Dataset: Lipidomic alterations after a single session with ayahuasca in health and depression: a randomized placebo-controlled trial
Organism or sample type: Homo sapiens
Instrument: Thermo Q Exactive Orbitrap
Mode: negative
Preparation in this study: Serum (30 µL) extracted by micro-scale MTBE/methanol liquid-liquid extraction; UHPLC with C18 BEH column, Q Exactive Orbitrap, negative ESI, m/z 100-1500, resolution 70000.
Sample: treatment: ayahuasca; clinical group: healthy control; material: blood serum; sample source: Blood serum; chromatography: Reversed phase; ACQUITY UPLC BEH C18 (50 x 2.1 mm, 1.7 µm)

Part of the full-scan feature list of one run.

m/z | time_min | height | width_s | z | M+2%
435.8610 | 2.59 | 1.4e5 | 48 | - | -
136.9360 | 2.61 | 8.6e4 | 33 | - | -
572.8057 | 2.62 | 1.5e5 | 47 | - | -
259.1188 | 2.62 | 7.2e4 | 56 | - | -
375.8941 | 2.63 | 1.8e5 | 83 | - | -
494.8282 | 2.63 | 1.1e5 | 72 | - | -
146.9719 | 2.65 | 1.0e5 | 12 | - | -
274.8796 | 2.65 | 8.6e4 | 25 | - | -
172.9655 | 2.65 | 7.7e4 | 6 | - | -
140.9736 | 2.66 | 1.3e5 | 5 | - | -
131.0350 | 2.66 | 6.6e4 | 35 | - | -
141.0113 | 2.68 | 2.8e5 | 19 | - | -
314.8734 | 2.68 | 9.2e4 | 79 | - | -
817.5793 | 2.68 | 6.8e4 | 10 | - | -
543.2845 | 2.70 | 8.1e4 | 19 | - | -
334.9929 | 2.70 | 8.0e4 | 76 | - | -
372.8653 | 2.71 | 1.4e5 | 62 | - | -
125.9001 | 2.71 | 9.8e4 | 25 | - | -
470.8281 | 2.72 | 8.6e4 | 50 | - | -
205.1598 | 2.76 | 4.2e5 | 6 | 1 | -
141.0115 | 2.76 | 2.8e5 | 53 | - | -
173.0455 | 2.77 | 6.7e4 | 36 | - | -
392.9064 | 2.78 | 3.5e5 | 146 | - | -
146.9717 | 2.78 | 8.8e4 | 7 | - | -
452.8728 | 2.78 | 7.7e4 | 79 | - | -
311.9017 | 2.80 | 3.8e5 | 139 | - | -
254.9067 | 2.80 | 8.6e4 | 84 | - | -
149.0095 | 2.80 | 7.1e4 | 18 | - | -
434.8613 | 2.81 | 4.4e5 | 74 | - | -
408.8794 | 2.81 | 6.6e4 | 17 | - | -
293.8912 | 2.82 | 3.4e5 | 138 | - | -
141.0631 | 2.82 | 1.1e5 | 15 | - | -
294.9428 | 2.83 | 7.2e4 | 34 | - | -
229.1444 | 2.85 | 7.1e4 | 78 | - | -
214.9686 | 2.86 | 7.1e4 | 27 | - | -
376.8913 | 2.87 | 1.1e5 | 72 | - | -
125.9002 | 2.87 | 9.6e4 | 10 | - | -
156.9984 | 2.88 | 3.1e5 | 268 | - | -
300.9122 | 2.89 | 8.1e4 | 74 | - | -
117.0194 | 2.89 | 7.1e4 | 70 | - | -
140.9722 | 2.91 | 1.5e5 | 22 | - | -
512.8386 | 2.91 | 1.3e5 | 65 | - | -
165.0193 | 2.91 | 6.7e4 | 71 | - | -
294.8884 | 2.94 | 2.3e5 | 74 | - | -
129.0194 | 2.94 | 9.0e4 | 75 | - | -
430.8356 | 2.96 | 1.7e5 | 60 | - | -
233.9784 | 2.96 | 1.2e5 | 82 | - | -
508.8128 | 2.96 | 1.2e5 | 53 | 1 | -
350.8502 | 2.96 | 7.8e4 | 48 | - | -
332.8840 | 2.97 | 1.1e5 | 69 | - | -
361.2362 | 2.99 | 2.3e5 | 7 | 1 | -
371.8683 | 2.99 | 2.2e5 | 68 | - | -
375.2208 | 3.01 | 3.0e5 | 6 | 1 | -
125.9002 | 3.01 | 9.4e4 | 13 | - | -
265.1479 | 3.01 | 7.9e4 | 35 | - | -
243.1601 | 3.02 | 7.0e4 | 18 | - | -
524.2782 | 3.03 | 9.6e4 | 5 | - | -
172.9501 | 3.03 | 7.6e4 | 59 | - | -
433.9551 | 3.04 | 1.1e5 | 86 | - | -
312.8989 | 3.06 | 2.9e5 | 80 | - | -
175.0976 | 3.06 | 7.8e4 | 88 | - | -
448.8463 | 3.07 | 9.6e4 | 54 | - | -
225.1133 | 3.11 | 7.6e4 | 70 | - | -
279.9182 | 3.12 | 1.0e5 | 27 | - | -
337.1427 | 3.13 | 2.0e5 | 6 | 1 | 55
385.9705 | 3.13 | 1.7e5 | 98 | - | -
547.2608 | 3.13 | 8.9e4 | 35 | - | -
654.8081 | 3.13 | 7.6e4 | 7 | - | -
149.0094 | 3.13 | 6.8e4 | 12 | - | -
356.9768 | 3.14 | 1.0e5 | 27 | - | -
347.1715 | 3.15 | 2.5e5 | 7 | - | -
141.0628 | 3.15 | 1.1e5 | 15 | - | -
330.9560 | 3.15 | 1.1e5 | 84 | - | -
329.2487 | 3.15 | 8.4e4 | 10 | - | -
146.9731 | 3.17 | 1.2e5 | 8 | - | -
319.0338 | 3.17 | 6.8e4 | 18 | - | -
217.0865 | 3.19 | 8.0e4 | 12 | - | -
444.8638 | 3.19 | 7.5e4 | 48 | - | -
468.8369 | 3.19 | 7.4e4 | 45 | - | -
442.8667 | 3.20 | 1.5e5 | 106 | - | -
366.8860 | 3.23 | 3.2e5 | 137 | - | -
146.9719 | 3.23 | 1.2e5 | 44 | - | -
140.9740 | 3.23 | 9.0e4 | 8 | - | -
500.2783 | 3.24 | 9.3e4 | 6 | - | -
274.9622 | 3.24 | 8.1e4 | 46 | - | -
621.0012 | 3.24 | 7.1e4 | 4 | - | -
510.9183 | 3.25 | 8.7e4 | 20 | - | -
543.2844 | 3.27 | 8.9e4 | 44 | - | -
304.9643 | 3.28 | 1.3e5 | 28 | - | -
364.9282 | 3.28 | 1.1e5 | 49 | - | -
347.8783 | 3.29 | 1.1e5 | 8 | - | -
146.9727 | 3.30 | 1.1e5 | 6 | - | -
114.9363 | 3.30 | 8.7e4 | 86 | - | -
167.0713 | 3.30 | 7.2e4 | 11 | - | -
408.8696 | 3.31 | 1.6e5 | 40 | - | -
434.9320 | 3.31 | 1.4e5 | 27 | - | -
412.8742 | 3.31 | 1.3e5 | 34 | - | -
188.9719 | 3.31 | 9.4e4 | 13 | - | -
353.9292 | 3.31 | 9.0e4 | 22 | - | -
174.9924 | 3.33 | 2.7e5 | 39 | - | -
289.9086 | 3.33 | 1.4e5 | 122 | - | -
301.0107 | 3.33 | 1.2e5 | 22 | - | -
547.8628 | 3.33 | 8.4e4 | 44 | - | -
314.9804 | 3.34 | 2.2e5 | 46 | - | -
217.0872 | 3.34 | 2.1e5 | 14 | - | -
568.9480 | 3.34 | 1.1e5 | 21 | - | -
112.0016 | 3.34 | 7.6e4 | 36 | - | -
340.2032 | 3.34 | 7.5e4 | 80 | - | -
331.1766 | 3.34 | 6.6e4 | 7 | - | -
494.8986 | 3.34 | 6.5e4 | 14 | - | -
373.8976 | 3.35 | 3.2e5 | 78 | - | -
412.8951 | 3.35 | 1.8e5 | 40 | - | -
217.0172 | 3.35 | 1.7e5 | 55 | - | -
201.0144 | 3.35 | 1.2e5 | 2 | - | -
401.9994 | 3.35 | 8.2e4 | 20 | - | -
390.9139 | 3.36 | 2.4e5 | 60 | - | -
216.9890 | 3.36 | 2.0e5 | 43 | - | -
431.2286 | 3.36 | 7.7e4 | 3 | - | -
149.0095 | 3.36 | 7.1e4 | 15 | - | -
123.0565 | 3.36 | 6.8e4 | 87 | - | -
253.1445 | 3.36 | 6.7e4 | 13 | - | -
255.9487 | 3.38 | 4.1e5 | 15 | - | -
318.9950 | 3.38 | 3.0e5 | 20 | - | -
141.0121 | 3.38 | 2.3e5 | 49 | - | -
532.9815 | 3.38 | 2.2e5 | 23 | - | -
216.9171 | 3.38 | 2.1e5 | 17 | - | -
125.9000 | 3.38 | 1.0e5 | 21 | - | -
316.9124 | 3.38 | 9.8e4 | 18 | - | -
418.9547 | 3.38 | 9.1e4 | 25 | - | -
309.0320 | 3.38 | 9.1e4 | 32 | - | -
169.0171 | 3.38 | 8.7e4 | 47 | - | -
271.9257 | 3.38 | 7.0e4 | 13 | - | -
243.1602 | 3.38 | 6.9e4 | 19 | - | -
394.9815 | 3.39 | 3.7e5 | 15 | 1 | 35
287.9116 | 3.39 | 3.4e5 | 164 | - | -
400.9983 | 3.39 | 3.0e5 | 15 | - | -
360.9768 | 3.39 | 2.9e5 | 35 | - | -
344.9989 | 3.39 | 2.4e5 | 16 | - | -
365.0316 | 3.39 | 2.4e5 | 25 | - | -
538.9985 | 3.39 | 2.1e5 | 29 | - | -
269.0132 | 3.39 | 1.9e5 | 20 | - | -
378.9852 | 3.39 | 1.7e5 | 15 | - | -
380.0051 | 3.39 | 1.3e5 | 11 | - | -
442.9799 | 3.39 | 1.2e5 | 32 | - | -
412.9374 | 3.39 | 9.2e4 | 19 | - | -
178.9783 | 3.39 | 9.2e4 | 32 | - | -
259.1552 | 3.39 | 6.9e4 | 92 | - | -
256.9460 | 3.40 | 4.2e5 | 21 | - | -
441.0179 | 3.40 | 3.7e5 | 17 | 1 | -
517.0038 | 3.40 | 2.3e5 | 15 | 1 | -
345.0345 | 3.40 | 1.2e5 | 15 | - | -
184.0102 | 3.40 | 1.1e5 | 17 | - | -
118.0412 | 3.40 | 8.6e4 | 37 | - | -
206.9805 | 3.40 | 8.1e4 | 52 | - | -
117.0558 | 3.40 | 7.9e4 | 40 | - | -
301.0779 | 3.40 | 7.4e4 | 15 | - | -
314.9157 | 3.41 | 3.0e5 | 18 | 1 | -
176.9809 | 3.41 | 2.4e5 | 17 | - | -
256.9195 | 3.41 | 1.5e5 | 118 | - | -
392.8927 | 3.41 | 1.4e5 | 9 | - | -
267.2332 | 3.41 | 1.2e5 | 11 | - | -
501.0266 | 3.41 | 1.1e5 | 7 | - | -
450.8809 | 3.41 | 9.1e4 | 6 | - | -
315.1450 | 3.41 | 7.8e4 | 11 | - | -
334.9702 | 3.41 | 7.6e4 | 7 | - | -
476.9847 | 3.42 | 3.0e5 | 15 | - | -
336.9519 | 3.42 | 1.8e5 | 25 | 1 | -
302.9991 | 3.42 | 1.4e5 | 21 | - | -
201.0170 | 3.42 | 1.4e5 | 22 | - | -
222.9765 | 3.42 | 1.3e5 | 15 | - | -
523.0208 | 3.42 | 1.1e5 | 14 | - | -
599.0069 | 3.42 | 1.0e5 | 17 | - | -
194.9281 | 3.42 | 9.9e4 | 29 | - | -
220.0108 | 3.42 | 7.6e4 | 8 | - | -
376.9969 | 3.42 | 7.1e4 | 16 | - | -
339.2903 | 3.42 | 7.1e4 | 30 | - | -
478.9832 | 3.42 | 6.9e4 | 11 | - | -
209.9342 | 3.44 | 2.3e5 | 153 | - | -
330.8928 | 3.44 | 2.3e5 | 49 | - | -
476.2784 | 3.44 | 1.5e5 | 7 | - | -
428.9150 | 3.44 | 1.3e5 | 28 | - | -
472.9171 | 3.44 | 9.9e4 | 34 | - | -
194.9818 | 3.44 | 8.5e4 | 19 | - | -
189.9796 | 3.44 | 7.6e4 | 26 | - | -
379.0038 | 3.45 | 3.4e5 | 13 | - | -
157.0356 | 3.45 | 1.8e5 | 13 | - | -
412.9503 | 3.45 | 1.2e5 | 30 | - | -
451.8754 | 3.45 | 1.2e5 | 47 | - | -
203.9827 | 3.45 | 1.1e5 | 37 | - | -
159.0149 | 3.45 | 1.0e5 | 30 | - | -
367.8856 | 3.45 | 7.3e4 | 10 | - | -
173.0455 | 3.45 | 6.6e4 | 6 | - | -
375.9957 | 3.46 | 3.1e5 | 27 | - | -
469.8855 | 3.46 | 2.4e5 | 119 | 1 | -
290.9061 | 3.46 | 1.1e5 | 48 | - | -
216.9857 | 3.46 | 1.1e5 | 23 | - | -
425.0405 | 3.46 | 7.7e4 | 10 | - | -
188.0053 | 3.46 | 7.4e4 | 14 | - | -
123.0565 | 3.46 | 6.7e4 | 46 | - | -
217.0118 | 3.47 | 3.4e5 | 47 | - | -
330.9472 | 3.47 | 1.6e5 | 53 | - | -
224.9928 | 3.47 | 1.5e5 | 40 | - | -
344.0385 | 3.47 | 1.3e5 | 9 | - | -
217.0238 | 3.47 | 8.7e4 | 19 | - | -
168.0302 | 3.47 | 8.3e4 | 71 | - | -
217.0895 | 3.48 | 1.9e5 | 29 | - | -
286.9509 | 3.48 | 8.0e4 | 87 | - | -
354.9077 | 3.48 | 7.5e4 | 7 | - | -
452.2945 | 3.48 | 6.9e4 | 18 | - | -
296.9200 | 3.48 | 6.8e4 | 5 | - | -
614.9845 | 3.50 | 1.5e5 | 25 | - | -
219.9991 | 3.50 | 1.3e5 | 26 | - | -
225.1135 | 3.50 | 8.0e4 | 24 | - | -
172.1061 | 3.50 | 7.5e4 | 7 | - | -
190.8946 | 3.51 | 1.3e5 | 62 | - | -
248.0800 | 3.51 | 9.5e4 | 108 | - | -
276.9314 | 3.52 | 1.0e5 | 29 | - | -
444.8638 | 3.52 | 8.0e4 | 52 | - | -
184.0980 | 3.52 | 7.6e4 | 7 | - | -
357.9748 | 3.52 | 6.6e4 | 17 | - | -
228.0453 | 3.53 | 1.2e5 | 10 | - | -
216.9854 | 3.53 | 7.2e4 | 6 | - | -
493.3389 | 3.53 | 6.9e4 | 22 | - | -
332.8837 | 3.55 | 9.2e4 | 18 | - | -
224.0232 | 3.56 | 7.8e4 | 18 | - | -
274.8796 | 3.56 | 6.8e4 | 33 | - | -
424.8561 | 3.57 | 1.2e5 | 29 | - | -
387.2026 | 3.57 | 7.6e4 | 45 | - | -
217.1083 | 3.57 | 7.5e4 | 7 | - | -
315.9274 | 3.58 | 3.7e5 | 183 | - | -
348.8756 | 3.60 | 2.1e5 | 114 | - | -
183.0047 | 3.60 | 7.8e4 | 57 | - | -
141.0116 | 3.61 | 2.4e5 | 21 | - | -
264.9462 | 3.61 | 1.8e5 | 32 | - | -
452.8738 | 3.61 | 7.2e4 | 15 | - | -
173.1043 | 3.62 | 1.2e5 | 43 | - | -
550.8399 | 3.62 | 9.2e4 | 32 | - | -
175.0975 | 3.62 | 8.4e4 | 32 | - | -
117.0558 | 3.62 | 8.2e4 | 52 | - | -
172.1061 | 3.62 | 7.8e4 | 12 | - | -
146.9597 | 3.63 | 9.8e4 | 16 | - | -
401.2179 | 3.63 | 8.2e4 | 46 | - | -
125.9000 | 3.64 | 1.3e5 | 16 | - | -
431.2284 | 3.64 | 7.1e4 | 10 | - | -
216.9193 | 3.66 | 1.6e5 | 19 | - | -
127.9965 | 3.66 | 7.0e4 | 16 | - | -
295.9203 | 3.67 | 2.1e5 | 144 | - | -
140.9725 | 3.67 | 1.1e5 | 18 | - | -
216.9857 | 3.67 | 7.2e4 | 40 | - | -
305.2487 | 3.68 | 1.2e5 | 7 | - | -
221.8003 | 3.69 | 8.7e4 | 19 | - | -
334.8967 | 3.71 | 3.0e5 | 137 | - | -
146.9720 | 3.71 | 1.1e5 | 7 | - | -
141.0627 | 3.71 | 9.9e4 | 5 | - | -
217.0209 | 3.71 | 7.3e4 | 8 | - | -
251.1482 | 3.71 | 7.2e4 | 21 | - | -
188.9719 | 3.71 | 6.7e4 | 31 | - | -
365.8887 | 3.72 | 1.5e5 | 97 | - | -
406.9362 | 3.72 | 8.4e4 | 118 | - | -
346.8787 | 3.73 | 3.9e5 | 128 | - | -
268.9015 | 3.73 | 2.6e5 | 267 | - | -
393.9042 | 3.73 | 1.7e5 | 52 | - | -
436.8584 | 3.73 | 6.8e4 | 12 | - | -
216.9156 | 3.74 | 1.0e5 | 7 | - | -
125.8998 | 3.75 | 1.2e5 | 18 | - | -
403.1973 | 3.75 | 7.0e4 | 5 | - | -
543.2976 | 3.77 | 1.9e5 | 7 | - | -
127.8973 | 3.77 | 6.8e4 | 21 | - | -
217.0232 | 3.79 | 6.6e4 | 4 | - | -
188.8976 | 3.80 | 1.9e5 | 171 | - | -
414.8729 | 3.82 | 6.9e4 | 67 | - | -
367.8859 | 3.82 | 6.8e4 | 48 | - | -
270.8987 | 3.83 | 1.3e5 | 97 | - | -
353.9294 | 3.83 | 7.1e4 | 24 | - | -
187.1340 | 3.84 | 8.6e4 | 87 | - | -
358.9513 | 3.84 | 7.7e4 | 26 | - | -
229.1079 | 3.84 | 7.1e4 | 6 | - | -
490.8734 | 3.86 | 1.1e5 | 14 | - | -
140.9724 | 3.88 | 1.1e5 | 12 | - | -
130.0873 | 3.88 | 7.5e4 | 19 | - | -
127.0765 | 3.88 | 6.7e4 | 9 | - | -
336.8938 | 3.89 | 1.4e5 | 102 | - | -
376.8914 | 3.90 | 8.1e4 | 77 | - | -
217.0877 | 3.91 | 1.3e5 | 30 | - | -
327.1809 | 3.91 | 7.8e4 | 97 | - | -
146.9721 | 3.94 | 1.0e5 | 12 | - | -
547.8629 | 3.94 | 8.9e4 | 42 | - | -
141.0123 | 3.95 | 2.3e5 | 18 | - | -
146.9597 | 3.95 | 1.0e5 | 7 | - | -
237.9506 | 3.95 | 9.5e4 | 37 | - | -
194.9281 | 3.95 | 6.9e4 | 43 | - | -
258.9163 | 3.95 | 6.6e4 | 12 | - | -
141.0113 | 3.96 | 2.5e5 | 26 | - | -
572.8051 | 3.97 | 1.1e5 | 73 | - | -
216.9202 | 3.97 | 1.0e5 | 4 | - | -
211.9314 | 3.97 | 9.4e4 | 90 | - | -
140.9736 | 3.97 | 9.1e4 | 3 | - | -
283.1917 | 3.97 | 7.0e4 | 16 | - | -
419.2397 | 3.99 | 9.4e4 | 4 | - | -
111.0201 | 3.99 | 8.8e4 | 14 | - | -
301.0776 | 3.99 | 7.1e4 | 4 | - | -
413.2220 | 4.00 | 2.1e5 | 9 | - | -
817.5787 | 4.00 | 6.8e4 | 12 | - | -
141.0612 | 4.01 | 1.2e5 | 32 | - | -
234.9288 | 4.02 | 1.1e5 | 7 | - | -
313.1654 | 4.02 | 8.0e4 | 60 | - | -
279.9180 | 4.04 | 1.1e5 | 4 | - | -
146.9720 | 4.04 | 1.1e5 | 7 | - | -
316.9250 | 4.04 | 9.7e4 | 37 | - | -
229.1080 | 4.04 | 6.8e4 | 6 | - | -
332.8839 | 4.05 | 9.7e4 | 43 | - | -
219.9992 | 4.05 | 7.5e4 | 28 | - | -
512.8386 | 4.06 | 9.2e4 | 98 | - | -
256.9580 | 4.06 | 8.4e4 | 23 | - | -
431.8349 | 4.06 | 8.2e4 | 5 | - | -
125.8999 | 4.07 | 1.3e5 | 7 | - | -
474.8538 | 4.07 | 1.2e5 | 74 | - | -
145.0870 | 4.07 | 7.5e4 | 44 | - | -
221.8004 | 4.07 | 6.6e4 | 46 | - | -
307.9932 | 4.09 | 2.3e5 | 159 | - | -
494.8282 | 4.09 | 7.0e4 | 41 | - | -
140.9734 | 4.11 | 1.1e5 | 9 | - | -
216.9195 | 4.11 | 1.0e5 | 7 | - | -
146.9603 | 4.12 | 1.1e5 | 6 | - | -
243.1602 | 4.12 | 7.7e4 | 49 | - | -
142.9098 | 4.12 | 6.8e4 | 40 | - | -
141.0113 | 4.14 | 2.6e5 | 20 | - | -
149.0095 | 4.14 | 6.9e4 | 13 | - | -
125.9001 | 4.17 | 1.0e5 | 10 | - | -
136.9359 | 4.20 | 7.4e4 | 22 | - | -
240.9455 | 4.21 | 6.8e4 | 21 | - | -
392.8929 | 4.22 | 6.8e4 | 7 | - | -
146.9598 | 4.25 | 1.1e5 | 22 | - | -
216.9165 | 4.26 | 1.1e5 | 18 | - | -
141.0921 | 4.26 | 9.9e4 | 125 | - | -
358.9501 | 4.28 | 6.6e4 | 22 | - | -
136.8631 | 4.29 | 9.1e4 | 7 | - | -
352.9487 | 4.31 | 7.8e4 | 110 | - | -
285.2073 | 4.31 | 6.9e4 | 7 | - | -
428.3381 | 4.32 | 1.6e5 | 6 | - | -
223.7983 | 4.32 | 9.7e4 | 24 | - | -
123.0564 | 4.32 | 7.3e4 | 40 | - | -
145.0983 | 4.33 | 1.2e5 | 60 | - | -
219.9992 | 4.33 | 8.5e4 | 11 | - | -
113.0609 | 4.33 | 6.9e4 | 13 | - | -
253.1445 | 4.33 | 6.8e4 | 28 | - | -
194.9400 | 4.33 | 6.6e4 | 26 | - | -
330.9019 | 4.33 | 6.6e4 | 38 | - | -
141.0117 | 4.34 | 2.4e5 | 15 | - | -
125.9002 | 4.34 | 1.5e5 | 10 | - | -
259.1552 | 4.34 | 6.6e4 | 35 | - | -
165.0408 | 4.36 | 8.5e4 | 152 | - | -
130.9922 | 4.38 | 1.5e5 | 77 | - | -
390.2944 | 4.38 | 7.6e4 | 24 | - | -
217.0856 | 4.38 | 7.5e4 | 7 | - | -
431.2285 | 4.39 | 7.3e4 | 32 | - | -
188.0353 | 4.40 | 1.2e5 | 142 | - | -
452.2782 | 4.40 | 1.1e5 | 4 | - | -
146.9720 | 4.40 | 1.0e5 | 27 | - | -
452.0721 | 4.40 | 7.0e4 | 16 | - | -
314.8734 | 4.42 | 8.9e4 | 21 | - | -
184.0979 | 4.42 | 7.1e4 | 7 | - | -
229.1078 | 4.42 | 6.9e4 | 28 | - | -
439.2373 | 4.43 | 2.0e5 | 7 | - | -
129.0194 | 4.43 | 9.5e4 | 32 | - | -
343.1761 | 4.43 | 7.2e4 | 40 | - | -
455.2137 | 4.43 | 6.9e4 | 4 | - | -
378.0582 | 4.43 | 6.7e4 | 5 | - | -
116.0798 | 4.44 | 8.4e4 | 62 | - | -
358.9511 | 4.45 | 7.6e4 | 6 | - | -
156.9514 | 4.45 | 6.9e4 | 33 | - | -
316.9249 | 4.47 | 8.9e4 | 41 | - | -
472.9169 | 4.47 | 6.8e4 | 9 | - | -
508.8128 | 4.48 | 7.4e4 | 38 | - | -
547.8631 | 4.49 | 7.2e4 | 5 | - | -
225.1496 | 4.49 | 6.6e4 | 13 | - | -
226.1451 | 4.50 | 7.3e4 | 8 | - | -
410.1622 | 4.53 | 6.6e4 | 15 | - | -
141.0115 | 4.57 | 2.4e5 | 18 | - | -
184.0980 | 4.59 | 7.0e4 | 21 | - | -
401.2181 | 4.60 | 8.7e4 | 50 | - | -
403.1970 | 4.60 | 7.4e4 | 10 | - | -
345.1555 | 4.61 | 8.0e4 | 32 | - | -
125.9001 | 4.63 | 1.3e5 | 26 | - | -
478.2939 | 4.63 | 9.1e4 | 7 | - | -
141.0117 | 4.64 | 2.2e5 | 18 | - | -
141.0627 | 4.65 | 1.2e5 | 6 | - | -
217.0903 | 4.65 | 8.9e4 | 5 | - | -
149.0607 | 4.65 | 8.1e4 | 68 | - | -
375.1659 | 4.66 | 8.4e4 | 4 | - | -
217.0206 | 4.66 | 7.9e4 | 44 | - | -
141.0244 | 4.68 | 1.1e5 | 67 | - | -
334.9928 | 4.69 | 9.1e4 | 16 | - | -
259.1188 | 4.69 | 6.7e4 | 9 | - | -
165.0408 | 4.70 | 8.3e4 | 13 | - | -
216.9889 | 4.71 | 1.1e5 | 43 | - | -
564.3443 | 4.71 | 9.1e4 | 4 | - | -
229.1444 | 4.71 | 8.2e4 | 75 | - | -
146.9731 | 4.73 | 1.1e5 | 6 | - | -
141.0608 | 4.74 | 1.3e5 | 10 | - | -
